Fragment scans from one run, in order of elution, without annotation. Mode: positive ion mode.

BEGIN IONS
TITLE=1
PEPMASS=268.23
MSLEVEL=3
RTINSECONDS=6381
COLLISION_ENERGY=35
252.315 4
212.131 100
184.328 2
166.005 2
148.884 5
END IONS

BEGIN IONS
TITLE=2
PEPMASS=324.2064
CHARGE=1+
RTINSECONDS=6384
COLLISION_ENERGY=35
315.155 2
310.847 1
307.322 2
294.964 1
287.974 3
270.804 1
268.241 100
250.141 2
233.872 3
211.845 2
END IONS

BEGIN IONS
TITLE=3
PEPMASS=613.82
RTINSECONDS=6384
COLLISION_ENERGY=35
602.979 8
577.279 100
576.066 60
568.292 17
542.650 12
541.298 33
540.185 7
532.929 41
524.610 12
523.942 99
522.544 21
508.393 16
END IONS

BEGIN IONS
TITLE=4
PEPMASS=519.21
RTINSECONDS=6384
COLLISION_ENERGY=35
510.308 53
505.773 37
501.846 19
500.493 25
491.408 100
485.351 82
478.191 10
474.856 30
473.890 79
468.679 81
END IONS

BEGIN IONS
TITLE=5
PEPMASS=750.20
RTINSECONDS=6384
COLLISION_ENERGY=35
739.300 15
732.991 15
726.553 19
725.656 68
722.798 6
707.709 46
686.085 100
660.769 12
659.522 15
646.388 12
621.972 13
620.778 6
530.518 30
END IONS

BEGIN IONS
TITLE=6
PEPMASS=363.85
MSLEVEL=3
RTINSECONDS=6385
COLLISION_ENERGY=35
336.350 1
319.818 69
318.838 100
309.768 1
291.759 10
273.890 6
END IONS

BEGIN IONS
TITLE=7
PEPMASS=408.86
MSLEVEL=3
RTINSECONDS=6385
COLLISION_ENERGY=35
321.466 2
318.867 100
END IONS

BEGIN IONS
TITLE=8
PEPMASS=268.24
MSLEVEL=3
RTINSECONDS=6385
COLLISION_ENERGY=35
252.181 12
212.148 100
END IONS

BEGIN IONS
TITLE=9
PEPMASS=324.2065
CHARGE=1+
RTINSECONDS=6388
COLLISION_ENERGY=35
319.755 2
313.978 2
310.373 7
305.981 5
288.098 3
278.932 1
268.167 100
257.809 4
252.201 6
239.875 2
212.096 5
END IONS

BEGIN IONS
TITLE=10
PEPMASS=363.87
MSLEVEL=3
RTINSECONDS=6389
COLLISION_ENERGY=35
336.878 1
320.822 3
319.896 80
318.816 100
291.891 4
290.816 2
273.863 4
END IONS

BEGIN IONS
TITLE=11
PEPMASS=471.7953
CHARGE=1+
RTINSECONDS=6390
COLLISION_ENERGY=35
460.392 63
453.746 100
449.347 36
444.003 39
434.436 69
428.194 75
299.236 29
END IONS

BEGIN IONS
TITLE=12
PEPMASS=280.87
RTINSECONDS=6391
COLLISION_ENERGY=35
269.822 4
267.259 6
266.287 2
265.082 65
262.874 100
251.153 1
249.172 7
239.846 2
237.160 3
235.039 5
END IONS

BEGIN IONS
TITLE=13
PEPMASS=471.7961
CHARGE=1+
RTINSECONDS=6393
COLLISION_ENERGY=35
468.206 29
462.823 23
435.378 100
430.382 14
END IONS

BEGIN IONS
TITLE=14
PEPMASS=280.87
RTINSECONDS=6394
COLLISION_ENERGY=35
267.245 4
265.095 53
262.773 100
260.994 2
249.110 9
239.823 2
234.921 5
207.217 1
193.094 1
172.799 3
END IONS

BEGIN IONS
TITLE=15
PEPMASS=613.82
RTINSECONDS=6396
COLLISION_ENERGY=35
596.398 5
590.175 17
583.570 32
579.161 26
569.901 25
541.437 4
534.027 12
527.032 4
525.190 28
523.935 100
517.781 19
497.784 9
423.816 7
377.377 8
END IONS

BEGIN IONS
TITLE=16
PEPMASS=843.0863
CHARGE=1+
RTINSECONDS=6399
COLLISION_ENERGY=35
801.209 58
798.573 81
780.588 64
700.742 100
END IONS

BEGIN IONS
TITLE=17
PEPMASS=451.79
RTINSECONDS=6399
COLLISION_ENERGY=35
446.139 13
443.269 4
437.215 7
432.056 14
423.474 7
415.299 7
414.501 54
410.302 9
407.046 12
405.817 2
379.987 4
379.282 11
377.797 4
361.847 100
END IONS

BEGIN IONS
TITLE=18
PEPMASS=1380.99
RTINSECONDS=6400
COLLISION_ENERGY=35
1120.399 100
END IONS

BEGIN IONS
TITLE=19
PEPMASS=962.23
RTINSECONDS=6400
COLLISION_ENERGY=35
878.745 36
717.513 59
562.150 31
449.344 100
END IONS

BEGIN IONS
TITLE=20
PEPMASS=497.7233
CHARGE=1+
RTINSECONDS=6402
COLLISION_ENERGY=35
489.810 41
473.210 100
469.943 23
468.974 16
461.376 32
408.064 17
363.971 20
321.877 25
231.202 32
END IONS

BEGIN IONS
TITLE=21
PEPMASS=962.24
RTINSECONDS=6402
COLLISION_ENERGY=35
900.607 100
816.679 76
END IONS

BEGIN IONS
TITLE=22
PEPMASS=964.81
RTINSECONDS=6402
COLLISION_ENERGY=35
901.895 23
897.331 22
798.016 42
647.892 39
577.344 100
520.149 56
END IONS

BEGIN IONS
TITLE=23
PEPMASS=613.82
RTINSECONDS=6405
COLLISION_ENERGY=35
591.157 47
584.208 25
570.462 51
568.764 20
547.807 49
523.791 100
393.240 9
250.093 42
END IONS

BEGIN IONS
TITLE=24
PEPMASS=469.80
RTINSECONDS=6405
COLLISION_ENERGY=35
463.808 22
460.504 30
456.836 100
455.782 6
451.796 13
433.432 58
404.899 7
387.745 26
END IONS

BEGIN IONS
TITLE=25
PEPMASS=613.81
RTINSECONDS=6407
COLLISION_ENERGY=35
591.463 100
573.445 35
541.460 37
539.918 17
523.901 15
END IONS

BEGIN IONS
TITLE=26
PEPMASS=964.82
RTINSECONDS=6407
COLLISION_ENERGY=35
565.780 100
END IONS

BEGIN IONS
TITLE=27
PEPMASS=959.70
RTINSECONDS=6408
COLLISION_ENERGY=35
830.413 31
825.442 100
735.728 18
732.304 34
END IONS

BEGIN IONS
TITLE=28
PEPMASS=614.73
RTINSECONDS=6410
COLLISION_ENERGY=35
588.335 33
578.249 100
577.485 67
567.753 73
525.060 79
486.252 33
266.954 38
END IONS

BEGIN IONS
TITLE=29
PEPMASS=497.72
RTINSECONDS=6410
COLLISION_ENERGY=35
483.957 100
478.792 52
474.120 14
468.078 41
461.384 58
460.390 30
452.720 21
450.656 23
433.493 6
423.256 32
407.878 37
384.905 17
363.881 7
322.788 75
END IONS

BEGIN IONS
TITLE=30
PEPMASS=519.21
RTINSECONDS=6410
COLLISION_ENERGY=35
510.071 39
495.824 47
490.729 21
483.095 66
482.160 100
475.821 28
475.005 27
473.881 68
473.023 13
446.931 23
429.048 18
364.155 44
END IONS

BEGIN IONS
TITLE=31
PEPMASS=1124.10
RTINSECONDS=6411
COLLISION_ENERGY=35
992.456 100
780.928 64
492.643 49
364.332 58
END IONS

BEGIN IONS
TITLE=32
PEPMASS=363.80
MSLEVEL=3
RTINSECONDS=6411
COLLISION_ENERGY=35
319.923 100
318.854 90
291.711 6
273.816 4
END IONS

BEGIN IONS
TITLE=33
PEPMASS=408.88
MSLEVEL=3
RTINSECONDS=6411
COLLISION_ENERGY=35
318.904 100
308.932 1
END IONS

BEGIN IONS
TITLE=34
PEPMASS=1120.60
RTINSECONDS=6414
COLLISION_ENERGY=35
1082.833 50
1066.215 100
1041.573 82
1038.970 34
1031.467 17
986.854 43
891.127 35
622.359 34
END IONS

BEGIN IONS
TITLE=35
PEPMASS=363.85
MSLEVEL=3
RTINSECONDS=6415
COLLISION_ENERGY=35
319.917 100
318.809 99
291.818 8
273.900 4
END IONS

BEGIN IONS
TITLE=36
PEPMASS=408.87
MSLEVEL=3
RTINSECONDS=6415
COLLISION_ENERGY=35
363.929 2
319.567 1
318.909 100
END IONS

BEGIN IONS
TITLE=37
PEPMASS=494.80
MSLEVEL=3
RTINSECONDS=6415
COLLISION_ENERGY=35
482.928 4
469.642 6
468.318 2
467.260 1
466.658 81
450.812 28
440.864 2
438.742 13
422.812 13
420.813 74
404.885 100
197.761 4
END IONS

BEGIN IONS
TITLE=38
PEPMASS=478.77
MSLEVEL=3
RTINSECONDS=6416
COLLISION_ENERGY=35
450.693 45
435.786 18
434.689 14
406.733 4
404.782 9
390.678 32
389.869 15
388.845 42
318.931 53
316.941 100
272.995 5
121.771 6
END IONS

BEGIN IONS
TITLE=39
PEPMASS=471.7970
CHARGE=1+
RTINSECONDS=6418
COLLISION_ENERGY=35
139.494 100
END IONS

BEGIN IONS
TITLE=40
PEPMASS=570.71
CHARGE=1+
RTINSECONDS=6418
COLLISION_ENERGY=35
496.785 66
325.335 100
END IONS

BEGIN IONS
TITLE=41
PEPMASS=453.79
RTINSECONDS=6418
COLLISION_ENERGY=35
409.017 27
363.909 100
END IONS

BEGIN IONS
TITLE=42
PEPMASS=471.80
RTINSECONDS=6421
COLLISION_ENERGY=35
467.101 8
458.069 93
457.119 21
453.899 100
449.965 3
449.237 4
448.328 23
443.135 17
435.332 8
434.397 36
410.774 2
399.903 6
391.265 6
256.250 7
END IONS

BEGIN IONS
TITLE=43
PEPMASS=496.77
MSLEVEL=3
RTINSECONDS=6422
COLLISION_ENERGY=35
486.637 2
468.732 54
452.726 25
440.734 7
424.815 29
422.826 48
408.759 3
406.859 100
390.738 7
END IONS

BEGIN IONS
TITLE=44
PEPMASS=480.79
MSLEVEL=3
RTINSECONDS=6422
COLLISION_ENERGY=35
452.773 13
409.056 12
390.830 38
327.506 2
321.057 48
318.826 100
END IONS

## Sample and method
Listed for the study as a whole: food metagenome, blank sample
Mass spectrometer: LTQ-FT (Thermo Fisher Scientific)
Sample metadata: organism: food metagenome; food: Liquid milk
Project: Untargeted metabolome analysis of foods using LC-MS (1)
